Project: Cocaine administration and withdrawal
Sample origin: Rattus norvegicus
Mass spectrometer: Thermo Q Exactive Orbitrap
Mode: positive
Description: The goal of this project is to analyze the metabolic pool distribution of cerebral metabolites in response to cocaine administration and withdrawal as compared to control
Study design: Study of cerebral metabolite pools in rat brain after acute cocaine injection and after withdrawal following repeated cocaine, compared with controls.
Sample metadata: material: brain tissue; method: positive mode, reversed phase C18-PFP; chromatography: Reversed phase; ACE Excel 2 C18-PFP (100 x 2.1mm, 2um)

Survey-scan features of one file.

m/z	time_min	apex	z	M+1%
837.0	4.89	7.6e4	-	-
721.0	4.89	7.5e4	-	-
973.1	4.89	7.1e4	-	-
839.5	4.89	4.8e4	-	-
762.7	4.89	4.8e4	-	-
799.6	4.89	3.8e4	-	-
206.2	4.89	3.7e4	-	-
829.7	4.90	1.1e5	1	31
186.3	4.90	1.0e5	-	-
908.4	4.90	1.0e5	-	-
958.2	4.90	8.0e4	-	-
917.9	4.90	7.7e4	-	-
788.4	4.90	6.0e4	-	-
870.8	4.90	4.8e4	-	-
868.9	4.90	4.3e4	-	-
172.3	4.90	3.1e4	-	-
979.6	4.90	5.6e4	-	-
761.3	4.90	5.5e4	-	-
920.5	4.90	5.5e4	-	-
811.3	4.90	4.5e4	-	-
740.9	4.90	3.2e4	-	-
932.5	4.91	1.2e5	-	-
840.3	4.91	9.4e4	-	-
872.1	4.91	7.2e4	1	18
854.6	4.91	4.7e4	-	-
791.1	4.91	4.2e4	-	-
812.1	4.91	4.0e4	-	-
850.4	4.91	3.7e4	-	-
834.5	4.91	3.7e4	-	-
999.8	4.92	9.0e4	-	-
848.7	4.92	7.4e4	-	-
995.9	4.92	5.6e4	-	-
892.6	4.92	5.3e4	-	-
862.1	4.92	5.1e4	-	-
183.2	4.92	3.3e4	-	-
240.2	4.92	3.3e4	-	-
740.2	4.92	3.2e4	-	-
329.1	4.92	2.8e4	-	-
785.4	4.92	2.8e4	-	-
376.8	4.93	7.9e4	1	27
